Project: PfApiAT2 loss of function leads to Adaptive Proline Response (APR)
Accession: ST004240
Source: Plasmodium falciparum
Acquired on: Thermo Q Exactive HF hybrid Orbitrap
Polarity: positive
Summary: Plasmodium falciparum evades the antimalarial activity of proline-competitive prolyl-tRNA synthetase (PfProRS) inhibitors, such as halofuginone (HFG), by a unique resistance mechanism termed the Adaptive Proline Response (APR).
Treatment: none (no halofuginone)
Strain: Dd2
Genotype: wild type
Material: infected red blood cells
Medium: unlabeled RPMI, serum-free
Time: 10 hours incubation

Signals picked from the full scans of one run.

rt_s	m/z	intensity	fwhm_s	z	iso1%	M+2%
490	123.081	4.8e5	10	-	-	-
490	157.097	2.6e5	4	-	-	-
490	566.308	2.6e5	6	1	38	-
490	252.095	6.8e5	3	1	10	-
490	230.113	6.7e5	3	-	-	-
490	131.162	4.4e5	6	-	-	-
491	268.069	1.3e6	3	-	-	-
491	151.048	7.8e5	3	1	5	-
491	118.065	6.9e5	4	-	-	-
491	289.077	5.9e5	4	1	10	-
491	84.044	3.4e5	4	-	-	-
491	247.117	2.6e5	4	-	-	-
491	191.040	5.9e5	4	1	8	-
491	152.032	5.1e5	3	-	-	-
491	101.071	3.3e5	9	-	-	-
492	186.213	5.0e5	8	-	-	-
492	70.065	4.1e5	4	-	-	-
492	205.082	8.5e5	5	-	-	-
492	134.045	7.2e5	17	-	-	-
492	83.060	5.0e5	2	-	-	-
492	160.108	2.9e5	3	-	-	-
492	144.982	1.7e6	3	-	-	-
493	214.100	3.0e5	21	-	-	-
493	118.086	8.4e5	14	1	9	-
493	146.165	1.3e6	18	-	-	-
493	117.074	6.0e5	2	-	-	-
493	76.076	3.5e5	4	-	-	-
494	123.081	5.5e5	1	-	-	-
494	127.050	4.7e5	5	-	-	-
494	185.115	3.9e5	13	-	-	-
494	332.075	7.3e5	7	1	9	-
494	70.065	1.1e6	2	-	-	-
495	70.065	1.7e6	1	-	-	-
495	104.107	5.6e5	10	-	-	-
495	186.213	5.5e5	10	-	-	-
496	271.090	2.9e5	4	-	-	-
496	249.107	1.2e6	4	1	9	-
496	165.113	8.9e5	14	-	-	-
496	123.081	5.5e5	2	-	-	-
496	164.930	5.1e5	17	-	-	-
496	158.154	3.6e5	16	-	-	-
496	186.228	3.9e5	16	-	-	-
497	104.107	1.9e6	1	-	-	-
497	125.084	6.8e5	9	-	-	-
497	107.070	3.8e5	13	-	-	-
497	187.219	3.3e5	10	-	-	-
497	269.148	2.8e5	8	-	-	-
497	385.128	4.2e5	4	1	17	-
498	214.098	2.6e5	20	-	-	-
498	189.113	4.5e5	9	-	-	-
499	70.065	5.7e5	1	-	-	-
499	288.289	2.9e5	19	-	-	-
499	83.060	5.5e5	9	-	-	-
499	215.089	2.9e5	38	-	-	-
499	123.081	6.4e5	4	-	-	-
499	225.063	2.8e5	3	-	-	-
500	209.089	1.1e6	3	-	-	-
500	186.112	6.7e5	4	-	-	-
500	122.097	2.8e5	5	-	-	-
500	148.097	2.4e5	12	-	-	-
500	188.104	2.5e5	4	-	-	-
501	186.213	5.1e5	7	-	-	-
501	230.140	2.5e5	11	-	-	-
501	247.179	1.8e6	9	-	-	-
501	247.156	1.2e6	9	-	-	-
501	249.166	6.2e5	10	-	-	-
501	186.230	5.7e5	19	-	-	-
501	247.145	3.4e5	9	-	-	-
501	123.081	5.5e5	1	-	-	-
501	207.143	2.6e5	8	-	-	-
501	268.051	3.8e5	3	-	-	-
501	124.082	3.6e5	2	-	-	-
501	118.123	3.3e5	6	-	-	-
502	143.959	4.7e5	5	-	-	-
502	230.096	4.4e5	3	-	-	-
503	306.129	5.0e5	5	-	-	-
503	132.077	1.8e6	2	-	-	-
503	123.081	6.0e5	2	-	-	-
503	190.107	1.4e6	4	-	-	-
504	136.021	2.5e5	3	-	-	-
505	245.180	3.6e5	3	-	-	-
505	243.183	1.2e6	3	-	-	-
507	302.134	5.6e5	4	-	-	-
507	102.092	4.4e5	7	-	-	-
507	136.048	4.3e5	3	-	-	-
507	186.212	4.1e5	2	-	-	-
507	154.058	7.0e5	4	-	-	-
508	123.081	6.6e5	5	-	-	-
508	126.128	2.8e5	43	-	-	-
508	170.032	1.6e6	5	-	-	-
508	90.055	3.6e5	3	-	-	-
508	324.058	3.0e5	9	-	-	-
508	133.074	2.8e5	4	-	-	-
509	118.065	8.7e5	18	-	-	-
509	143.959	8.9e5	13	-	-	-
509	214.100	3.3e5	30	-	-	-
510	186.213	6.8e5	5	-	-	-
510	83.060	4.6e5	4	-	-	-
510	186.214	5.9e5	5	-	-	-
511	253.121	8.8e5	3	1	16	-
511	173.056	4.5e5	5	1	10	-
512	213.048	4.3e5	5	1	10	-
512	187.219	2.5e5	2	-	-	-
512	156.029	2.4e5	5	-	-	-
513	123.081	7.0e5	8	-	-	-
513	105.111	5.6e5	2	-	-	-
513	160.097	6.2e5	4	1	7	-
513	83.060	4.8e5	2	-	-	-
514	103.956	2.4e5	24	-	-	-
515	216.063	5.9e5	4	-	-	-
515	102.091	2.6e5	72	-	-	-
515	214.079	3.5e5	46	-	-	-
515	172.133	3.0e5	5	1	13	-
516	141.958	4.9e5	5	-	-	-
516	146.165	1.5e6	14	-	-	-
516	83.060	4.8e5	1	-	-	-
516	203.102	5.9e5	3	1	11	-
516	173.092	1.1e6	4	1	7	-
516	147.076	5.4e5	12	-	-	-
516	163.123	4.7e5	4	-	-	-
516	112.051	4.1e5	8	-	-	-
516	104.071	3.5e5	12	-	-	-
517	123.081	7.8e5	3	-	-	-
518	163.133	1.6e6	20	-	-	-
518	248.087	4.6e5	7	-	-	-
518	167.013	3.0e5	15	-	-	-
518	187.219	2.6e5	7	-	-	-
518	271.166	3.0e5	15	1	16	19
518	185.115	3.5e5	16	-	-	-
518	75.100	3.2e5	28	-	-	-
518	182.985	6.5e5	11	-	-	-
518	102.128	3.5e5	75	-	-	-
519	139.988	6.6e5	17	-	-	-
519	226.012	4.3e5	13	-	-	-
519	118.065	7.5e5	3	-	-	-
519	145.954	4.4e5	20	-	-	-
519	128.019	5.8e5	1	-	-	-
520	161.969	6.3e5	9	-	-	-
520	159.969	2.4e5	9	-	-	-
520	118.086	1.4e6	14	-	-	-
520	110.009	1.3e6	1	-	-	-
520	143.959	1.1e6	8	-	-	-
520	186.981	8.6e5	16	-	-	-
520	140.996	6.6e5	16	-	-	-
520	141.958	5.8e5	7	-	-	-
520	262.164	4.7e5	5	1	15	-
520	276.155	3.9e5	3	-	-	-
520	141.983	2.4e5	16	-	-	-
520	142.991	2.6e5	16	-	-	-
520	187.219	2.4e5	2	-	-	-
521	123.081	7.3e5	3	-	-	-
521	121.966	2.9e5	55	-	-	-
521	440.640	4.5e5	9	-	-	-
522	262.128	1.7e6	4	-	-	-
522	83.060	5.4e5	70	-	-	-
522	130.017	1.2e6	1	-	-	-
522	82.537	4.8e5	1	-	-	-
523	146.029	1.2e6	2	-	-	-
523	123.081	7.9e5	2	-	-	-
524	144.982	1.8e6	2	-	-	-
524	203.007	1.4e6	6	1	11	13
524	82.537	1.3e6	1	-	-	-
524	82.014	9.8e5	2	-	-	-
524	146.980	9.3e5	17	-	-	-
524	440.138	8.8e5	9	-	-	-
524	123.041	8.4e5	4	1	13	12
524	179.990	7.7e5	8	1	12	49
524	223.988	7.4e5	5	1	23	23
524	291.976	6.8e5	4	1	27	-
524	147.076	6.4e5	21	-	-	-
524	186.214	6.1e5	3	-	-	-
524	210.196	5.7e5	3	1	20	-
524	207.985	3.7e5	5	-	-	-
524	412.710	2.9e5	3	2	43	-
524	230.140	2.9e5	9	-	-	-
524	141.006	2.7e5	6	-	-	-
524	152.032	2.6e5	5	-	-	-
524	186.210	2.4e5	12	-	-	-
524	316.986	2.4e5	5	-	-	-
524	193.062	2.5e5	7	-	-	-
524	161.980	2.4e5	6	-	-	-
524	118.065	8.2e5	8	-	-	-
525	268.960	7.2e5	5	-	-	-
525	293.970	3.2e5	4	-	-	-
525	286.958	2.5e5	3	-	-	-
525	82.537	1.5e6	3	-	-	-
525	146.030	1.4e6	2	1	13	-
525	100.024	4.7e5	6	-	-	-
525	170.046	4.5e5	6	-	-	-
525	154.036	3.3e5	5	-	-	-
525	239.016	2.9e5	5	-	-	-
525	82.014	8.9e5	1	-	-	-
525	171.043	5.5e5	6	-	-	-
526	218.983	3.2e5	4	-	-	-
526	172.133	9.3e5	5	-	-	-
527	144.982	1.8e6	3	-	-	-
527	176.128	1.2e6	4	1	9	-
527	186.213	6.5e5	8	-	-	-
527	111.012	4.2e5	4	-	-	-
527	129.066	3.5e5	4	-	-	-
